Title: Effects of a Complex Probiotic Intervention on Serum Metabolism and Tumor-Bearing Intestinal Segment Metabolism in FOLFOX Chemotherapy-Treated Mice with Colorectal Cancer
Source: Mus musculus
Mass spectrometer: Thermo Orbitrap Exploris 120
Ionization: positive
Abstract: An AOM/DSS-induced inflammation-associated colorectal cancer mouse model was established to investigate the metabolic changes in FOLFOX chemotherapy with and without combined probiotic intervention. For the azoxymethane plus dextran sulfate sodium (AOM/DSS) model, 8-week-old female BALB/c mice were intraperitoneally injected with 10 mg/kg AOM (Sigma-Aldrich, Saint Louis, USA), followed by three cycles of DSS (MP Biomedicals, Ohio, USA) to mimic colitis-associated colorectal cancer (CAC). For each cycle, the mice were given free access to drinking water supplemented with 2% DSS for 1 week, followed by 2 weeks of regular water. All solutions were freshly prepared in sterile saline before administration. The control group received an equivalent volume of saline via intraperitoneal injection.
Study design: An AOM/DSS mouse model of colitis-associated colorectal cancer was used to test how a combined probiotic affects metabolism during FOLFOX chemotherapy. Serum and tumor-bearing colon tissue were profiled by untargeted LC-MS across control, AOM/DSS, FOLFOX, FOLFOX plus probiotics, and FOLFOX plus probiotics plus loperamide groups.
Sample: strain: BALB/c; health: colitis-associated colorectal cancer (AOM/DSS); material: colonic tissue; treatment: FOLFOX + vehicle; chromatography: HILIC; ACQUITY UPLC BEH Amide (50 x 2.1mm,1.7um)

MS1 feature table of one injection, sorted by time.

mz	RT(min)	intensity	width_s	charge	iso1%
85.028	3.11	3.8e5	3	-	-
85.030	3.11	3.1e5	3	-	-
396.790	3.11	2.9e5	11	-	-
677.650	3.11	2.8e5	9	-	-
202.118	3.11	2.8e5	8	-	-
417.737	3.11	2.8e5	9	-	-
622.726	3.11	2.6e5	7	-	-
641.694	3.11	2.6e5	9	-	-
577.695	3.11	2.4e5	9	-	-
398.769	3.11	2.1e5	11	-	-
335.791	3.11	2.1e5	10	-	-
560.726	3.11	1.9e5	7	-	-
479.737	3.11	1.7e5	9	-	-
460.770	3.11	1.6e5	7	-	-
356.778	3.11	1.5e5	10	-	-
431.770	3.11	1.4e5	9	-	-
779.607	3.11	1.4e5	7	-	-
515.695	3.11	1.3e5	10	-	-
475.760	3.11	1.3e5	10	-	-
679.650	3.11	1.3e5	8	-	-
579.693	3.11	1.3e5	9	-	-
741.650	3.11	1.3e5	8	-	-
471.705	3.11	1.2e5	8	-	-
637.717	3.11	1.2e5	9	-	-
539.740	3.11	1.2e5	8	-	-
177.138	3.11	1.1e5	14	-	-
762.636	3.11	1.0e5	7	-	-
388.720	3.11	9.8e4	7	-	-
615.792	3.11	9.6e4	5	-	-
298.813	3.12	1.2e6	13	-	-
300.811	3.12	3.1e5	11	-	-
256.082	3.12	3.1e5	3	-	-
399.765	3.12	2.6e5	9	1	38
660.680	3.12	1.7e5	9	1	60
623.722	3.12	1.6e5	4	-	-
624.724	3.12	1.6e5	7	-	-
436.726	3.12	1.6e5	9	-	-
498.725	3.12	1.5e5	9	-	-
540.446	3.12	1.4e5	2	-	-
434.745	3.12	1.3e5	5	-	-
